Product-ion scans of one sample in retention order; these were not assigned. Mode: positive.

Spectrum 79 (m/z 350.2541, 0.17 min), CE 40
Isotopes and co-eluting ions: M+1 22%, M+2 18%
57.0711=15
105.0736=92
113.0602=22
133.1044=91
143.0887=18
151.0968=21
171.1207=100
218.1579=19
281.3072=17
301.7949=30
350.2554=46

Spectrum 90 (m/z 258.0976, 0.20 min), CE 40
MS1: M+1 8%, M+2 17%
58.0659=6
93.0580=16
106.0658=43
186.0587=5
203.7856=4
240.0875=6
258.0966=100

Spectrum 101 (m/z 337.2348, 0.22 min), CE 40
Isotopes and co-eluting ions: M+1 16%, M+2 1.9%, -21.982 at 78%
51.8678=5
80.1240=6
86.6093=7
87.2204=6
116.7700=7
176.3450=7
241.8616=6
301.7808=10
337.2348=100

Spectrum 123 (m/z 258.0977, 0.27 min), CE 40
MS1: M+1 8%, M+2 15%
93.0580=12
106.0656=42
186.0582=5
240.0876=5
258.0968=100

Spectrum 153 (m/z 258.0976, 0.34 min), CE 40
93.0580=15
106.0657=54
168.0495=6
186.0588=6
258.0971=100

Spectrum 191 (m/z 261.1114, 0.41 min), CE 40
217.1056=39
243.1020=100

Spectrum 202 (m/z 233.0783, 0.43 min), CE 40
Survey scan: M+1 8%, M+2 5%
72.0814=1
78.9760=1
86.0971=3
151.0752=1
233.0788=100

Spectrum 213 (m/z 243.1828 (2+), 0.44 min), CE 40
57.0708=3
58.0660=3
62.0609=13
67.0551=3
81.0707=17
84.0816=11
85.0657=4
95.0863=3
102.0920=100
103.0957=1
123.1172=29
128.1073=4
145.0499=2
171.0631=1
184.1698=1
193.1388=7
202.1078=4
243.1832=45
302.1964=26
303.1988=2
345.2376=3
424.3061=5

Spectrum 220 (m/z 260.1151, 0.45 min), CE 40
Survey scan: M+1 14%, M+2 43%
55.0771=2
80.0427=2
81.0707=3
84.0818=3
86.0976=4
91.0081=2
147.9514=2
158.9873=2
170.1963=2
179.1081=3
217.1074=5
219.8493=2
224.1073=2
242.1051=6
260.1163=100

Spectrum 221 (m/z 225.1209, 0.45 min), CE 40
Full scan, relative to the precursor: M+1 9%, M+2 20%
55.0552=3
69.0345=4
69.0458=9
69.0706=2
71.0499=3
93.0707=4
95.0863=4
102.1287=4
105.0707=3
123.0811=6
137.0965=3
165.0915=6
207.0998=4
225.1243=100

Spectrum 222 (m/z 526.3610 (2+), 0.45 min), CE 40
81.0707=17
84.0816=30
95.0864=2
102.0920=100
103.0956=2
110.0970=2
123.1172=15
128.1073=6
145.0497=9
166.1601=3
184.1699=4
202.1077=17
228.1235=2
284.1865=5
285.1819=4
301.8046=2
375.7663=4
376.2685=2
385.2714=2
485.2855=2
526.3620=96
868.5566=5

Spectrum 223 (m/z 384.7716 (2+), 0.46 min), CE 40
57.0708=2
58.0659=4
62.0609=6
67.0549=2
81.0707=16
84.0816=19
85.0654=2
95.0862=2
102.0920=100
103.0953=3
123.1172=16
128.1075=4
145.0497=6
184.1704=3
202.1075=15
234.1783=3
284.1856=3
302.1963=2
324.2199=2
334.7286=2
384.7726=80
585.3761=7

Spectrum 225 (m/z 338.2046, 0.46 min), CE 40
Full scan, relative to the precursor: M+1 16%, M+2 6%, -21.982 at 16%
57.0638=1
59.0501=1
88.1210=1
101.0603=2
104.0538=1
113.0588=1
114.0578=1
301.7823=1
338.2051=100

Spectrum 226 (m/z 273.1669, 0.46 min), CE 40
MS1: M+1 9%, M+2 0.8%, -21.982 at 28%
90.9773=1
273.1671=100

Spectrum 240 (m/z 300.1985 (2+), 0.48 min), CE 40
57.0708=8
58.0660=10
62.0609=13
70.0660=12
81.0707=34
84.0816=22
89.0605=16
99.0446=19
102.0920=93
115.0394=10
123.1172=48
143.0943=10
145.0499=16
159.0656=21
193.1388=77
202.1077=33
216.1234=35
250.1543=12
283.1762=14
300.1989=100
302.1964=14
416.2287=9

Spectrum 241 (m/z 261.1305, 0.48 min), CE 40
86.0970=1
103.0431=1
217.1045=5
243.1015=9
261.1322=100

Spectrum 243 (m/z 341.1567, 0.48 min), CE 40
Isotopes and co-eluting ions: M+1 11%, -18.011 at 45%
55.0552=3
81.0705=3
90.9774=26
123.0424=11
137.0579=5
158.9627=3
170.8558=2
181.0839=6
183.0628=15
193.0839=10
197.0793=4
204.9575=4
209.0785=23
211.0943=3
267.1224=5
301.7828=3
323.2496=3
341.1570=100

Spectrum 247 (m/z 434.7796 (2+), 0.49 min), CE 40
62.0610=6
67.0553=4
81.0707=30
84.0815=28
88.1131=4
95.0862=3
99.0452=4
102.0920=70
123.1171=29
128.1075=4
145.0499=20
184.1334=4
202.1077=45
284.1869=6
285.1824=6
301.8042=6
334.7280=24
335.2286=6
434.7808=100
485.2857=3
585.3795=4
685.3953=3

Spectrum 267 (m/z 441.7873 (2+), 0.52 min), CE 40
62.0609=6
67.0550=4
81.0706=30
84.0815=35
95.0860=5
99.0446=11
102.0919=97
115.0395=7
123.1171=34
128.1073=6
145.0496=12
159.0654=16
202.1075=27
216.1232=28
234.1779=4
284.1855=7
285.1817=6
334.7276=27
335.2296=7
441.7883=100
585.3755=5
699.4047=4

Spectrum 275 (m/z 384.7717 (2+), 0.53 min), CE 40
57.0345=7
58.0663=7
59.0500=91
67.0553=8
81.0707=33
84.0814=34
88.1133=8
102.0920=100
117.0915=24
123.0422=18
123.1172=37
137.0573=13
145.0499=21
175.1337=12
193.1387=16
202.1075=51
237.1122=8
243.1474=7
317.8796=23
318.2160=11
367.2704=14
384.7729=38

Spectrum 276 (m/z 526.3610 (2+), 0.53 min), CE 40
81.0707=12
84.0815=22
86.7768=2
88.1129=3
89.0604=6
95.0865=3
97.0656=2
99.0450=3
102.0920=88
103.0956=3
123.1169=12
128.1075=5
145.0500=6
155.6778=3
202.1072=17
284.1850=2
301.7893=7
324.2116=2
327.2014=6
375.7677=4
526.3620=100
868.5501=7

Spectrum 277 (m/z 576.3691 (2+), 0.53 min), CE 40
81.0707=21
84.0815=42
95.0864=5
99.0449=5
101.0241=4
102.0919=63
123.1173=25
128.1078=4
145.0499=22
166.1591=3
184.1700=3
202.1076=47
284.1866=10
285.1825=7
301.7914=4
324.2176=3
375.7684=5
425.7757=3
476.3171=12
485.2883=4
576.3716=100
968.5712=5

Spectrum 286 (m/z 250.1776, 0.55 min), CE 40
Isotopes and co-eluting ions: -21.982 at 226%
110.0653=7
250.1782=100

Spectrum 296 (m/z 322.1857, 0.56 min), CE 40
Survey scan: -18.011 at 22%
55.0554=76
57.0345=97
69.0344=65
99.0449=98
102.0915=90
113.0601=80
203.0312=59
301.7831=92
304.2290=100
305.2581=96

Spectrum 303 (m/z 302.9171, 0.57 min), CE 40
56.0502=1
72.9990=2
80.8934=1
88.0223=100
200.9341=3
201.9418=8
302.9176=46

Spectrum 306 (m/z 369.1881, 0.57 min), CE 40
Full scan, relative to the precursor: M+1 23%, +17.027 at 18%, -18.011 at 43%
59.0502=34
101.0605=86
102.0641=30
108.8788=10
123.0423=26
177.0899=18
179.1062=14
181.0841=24
183.0648=13
223.0923=11
237.1092=19
253.7180=10
295.1505=11
301.7747=23
301.8138=24
369.1862=100

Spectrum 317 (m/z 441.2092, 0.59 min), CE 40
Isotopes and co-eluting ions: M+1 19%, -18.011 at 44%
59.0499=36
75.0864=33
88.1129=32
102.0923=34
102.1288=44
123.0422=84
123.0814=31
197.0775=32
301.8010=100

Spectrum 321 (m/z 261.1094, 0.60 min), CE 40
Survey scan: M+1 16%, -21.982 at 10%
61.6782=6
67.9574=5
70.5086=6
107.4548=8
261.1090=100

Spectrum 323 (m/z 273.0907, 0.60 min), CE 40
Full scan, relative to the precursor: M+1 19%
67.0550=1
95.0859=1
100.0362=1
110.1008=1
202.0776=2
218.0728=1
226.0780=2
226.1828=1
227.0855=1
228.1956=2
244.0871=1
255.0807=3
258.0679=1
271.0752=2
273.0910=100

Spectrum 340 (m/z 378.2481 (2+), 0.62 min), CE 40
55.0552=14
62.0611=12
67.0550=9
79.0550=18
81.0706=48
84.0816=19
93.0707=20
95.0860=10
97.0656=11
99.0449=12
102.0920=100
121.1017=41
123.1174=55
124.1208=10
145.0499=21
193.1386=46
193.6407=26
202.1073=44
301.1648=12
301.8045=11
302.1962=15
378.2488=49

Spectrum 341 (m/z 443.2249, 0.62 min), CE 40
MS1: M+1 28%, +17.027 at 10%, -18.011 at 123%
59.0502=18
59.0612=13
102.1288=14
123.0423=21
150.8872=9
177.0909=10
181.0842=10
255.1212=36
301.7833=16
402.9905=9
418.4325=12
443.2231=100

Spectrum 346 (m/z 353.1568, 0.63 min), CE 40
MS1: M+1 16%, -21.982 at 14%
78.9732=2
79.0623=2
83.9310=2
123.0810=3
301.7841=3
353.1568=100

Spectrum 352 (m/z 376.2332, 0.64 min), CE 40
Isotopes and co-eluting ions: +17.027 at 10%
51.2598=46
54.3815=46
60.5051=59
113.1801=50
125.0532=54
169.7597=51
301.7791=100

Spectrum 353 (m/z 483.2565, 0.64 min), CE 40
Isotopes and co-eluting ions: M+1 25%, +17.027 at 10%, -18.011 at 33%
59.0502=51
59.0614=28
89.9881=21
123.0425=31
154.8093=21
207.9413=21
250.1219=25
268.2218=24
483.2579=100

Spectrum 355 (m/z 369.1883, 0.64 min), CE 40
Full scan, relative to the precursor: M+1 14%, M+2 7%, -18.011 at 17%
73.0660=13
85.0292=16
90.9769=16
95.0866=16
123.0814=17
137.0970=16
177.0883=26
183.0639=20
237.1082=19
301.7805=23
306.2815=15
369.1833=100

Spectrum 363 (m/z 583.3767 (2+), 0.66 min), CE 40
81.0707=25
84.0815=60
90.6822=5
99.0450=16
102.0919=100
115.0395=7
123.1170=32
145.0501=17
159.0659=19
166.1606=5
202.1076=35
216.1230=27
240.3073=5
285.1805=9
301.7817=7
356.4692=5
418.8000=6
432.7801=8
476.3200=9
583.3788=99
868.5367=6
982.5683=7

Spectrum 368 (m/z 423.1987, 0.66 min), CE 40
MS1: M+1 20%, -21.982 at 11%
152.9830=4
240.2333=20
301.8015=7
365.3736=4
423.1972=100

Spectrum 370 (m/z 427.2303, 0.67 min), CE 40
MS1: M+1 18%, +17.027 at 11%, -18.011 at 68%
59.0613=16
86.0502=14
101.0605=26
111.0325=16
133.0646=100
181.0843=16
216.1206=16
273.7380=14
301.7866=39
367.2457=18
427.2249=69

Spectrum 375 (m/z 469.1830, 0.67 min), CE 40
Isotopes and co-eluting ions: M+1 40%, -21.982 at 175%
53.0567=5
64.9015=5
85.0523=5
123.0811=5
133.0654=60
249.9167=5
301.7897=9
319.1155=15
469.1823=100

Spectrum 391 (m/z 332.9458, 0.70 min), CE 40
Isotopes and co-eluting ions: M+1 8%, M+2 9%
50.9480=4
59.9911=21
72.0817=5
88.0223=100
90.0180=9
116.0532=60
203.9396=15
301.7786=10
332.9463=70

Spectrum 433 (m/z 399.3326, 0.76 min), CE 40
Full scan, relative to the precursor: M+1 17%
59.0613=100
268.0125=2
301.8014=2
326.9753=2

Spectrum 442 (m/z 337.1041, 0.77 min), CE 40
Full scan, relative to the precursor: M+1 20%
215.7684=2
297.8797=2
301.7742=4
301.8081=3
337.1048=100

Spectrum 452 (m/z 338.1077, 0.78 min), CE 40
59.0502=18
101.0606=14
301.7881=16
338.1092=100

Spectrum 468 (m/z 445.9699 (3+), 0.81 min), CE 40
95.8438=21
102.0919=100
115.2031=18
119.0865=28
123.1177=23
126.6599=21
132.8835=18
202.1082=51
231.3263=23
301.8055=43
334.7274=28
385.8046=20
445.9721=64
586.3871=23

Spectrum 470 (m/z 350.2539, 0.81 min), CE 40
82.9965=12
88.0224=21
96.0882=13
105.0739=72
115.0950=14
133.1052=63
156.1209=19
171.1201=100
301.7920=32
350.2552=30

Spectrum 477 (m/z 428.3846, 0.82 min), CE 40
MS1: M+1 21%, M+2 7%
88.1128=100
301.7824=10
341.2803=6
425.0237=4

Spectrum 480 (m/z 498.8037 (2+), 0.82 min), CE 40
77.6358=7
81.0710=24
84.0815=47
99.0448=16
102.0924=16
115.0399=17
120.7152=7
123.1172=43
145.0502=15
159.0661=29
171.2513=8
202.1076=30
216.1230=71
284.1875=12
285.1839=10
301.8041=14
391.7434=43
392.2464=17
401.9132=8
442.6582=7
498.8040=100
699.4092=17

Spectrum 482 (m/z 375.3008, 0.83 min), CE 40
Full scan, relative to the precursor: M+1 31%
88.1127=100
138.0171=11
272.1654=10
301.7904=18

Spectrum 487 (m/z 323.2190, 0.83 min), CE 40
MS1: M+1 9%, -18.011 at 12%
59.0502=100
82.1131=68
168.1586=76
323.2202=98

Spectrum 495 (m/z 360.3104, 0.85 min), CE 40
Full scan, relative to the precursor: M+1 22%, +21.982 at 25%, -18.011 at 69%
53.2124=63
77.6371=75
154.7844=62
301.7804=100
309.6344=69

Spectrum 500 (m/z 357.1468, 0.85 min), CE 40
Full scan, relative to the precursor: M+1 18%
54.0011=9
72.0818=18
90.9774=17
244.8382=12
269.2673=18
301.8018=14
357.1472=100

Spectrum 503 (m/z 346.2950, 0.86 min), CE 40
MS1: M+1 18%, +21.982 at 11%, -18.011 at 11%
57.0170=89
80.9487=100
188.9670=80
191.1784=91

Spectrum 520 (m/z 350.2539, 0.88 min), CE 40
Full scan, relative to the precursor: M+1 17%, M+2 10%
56.0506=13
105.0738=79
107.0528=17
109.0323=15
113.0608=17
115.0948=12
133.1051=53
135.0831=16
143.0889=15
156.1216=16
171.1202=100
218.1592=18
301.7803=28
350.2563=24

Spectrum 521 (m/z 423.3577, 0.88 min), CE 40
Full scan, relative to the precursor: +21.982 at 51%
67.0552=45
69.0708=41
81.0708=100
93.0705=41
95.0865=81
107.0865=37
109.1015=35
114.0298=29
121.1013=38
145.1020=28
153.1308=33
301.8040=91
371.2953=66
388.3217=62
389.3052=36
406.3301=38
423.3587=69

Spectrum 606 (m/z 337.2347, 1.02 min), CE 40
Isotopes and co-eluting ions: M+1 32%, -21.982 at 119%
57.0709=10
103.0760=7
103.9580=7
167.0150=7
301.8073=18
337.2348=100

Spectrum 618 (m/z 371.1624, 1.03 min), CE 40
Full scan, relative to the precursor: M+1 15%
96.1172=12
224.0629=15
301.7870=20
371.1620=100

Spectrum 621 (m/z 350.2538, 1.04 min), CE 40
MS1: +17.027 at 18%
105.0738=87
115.0950=20
133.1048=86
135.0845=18
143.0891=24
171.1206=100
218.1577=29
301.7769=24
333.2827=31
350.2543=33

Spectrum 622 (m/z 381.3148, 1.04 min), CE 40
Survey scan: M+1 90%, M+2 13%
55.0521=17
81.0706=54
93.0704=30
94.1104=19
95.0859=17
105.0706=45
145.1011=20
159.1172=20
213.1616=32
232.9790=22
301.7844=32
363.3032=22
381.3156=100

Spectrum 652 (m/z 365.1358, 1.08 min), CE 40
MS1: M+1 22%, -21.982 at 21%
65.2213=4
69.5790=4
70.8470=4
89.7870=4
93.7418=4
118.5378=4
147.4189=3
156.9104=3
238.4100=3
301.8054=5
365.1363=100

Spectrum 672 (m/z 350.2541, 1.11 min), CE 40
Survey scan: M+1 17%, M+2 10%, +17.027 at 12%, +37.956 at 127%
105.0737=70
109.0327=13
133.1042=77
135.0842=18
143.0887=17
144.9953=11
156.1207=14
171.1198=100
218.1575=24
236.1092=13
295.3403=12
301.8096=22
333.2802=14
350.2559=25

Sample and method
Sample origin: Homo sapiens
Mass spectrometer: Thermo Q Exactive HF hybrid Orbitrap
Time: 4 days
Material: A549 cells
Strain: A549
Treatment: mock infection (DMEM only)
Dataset: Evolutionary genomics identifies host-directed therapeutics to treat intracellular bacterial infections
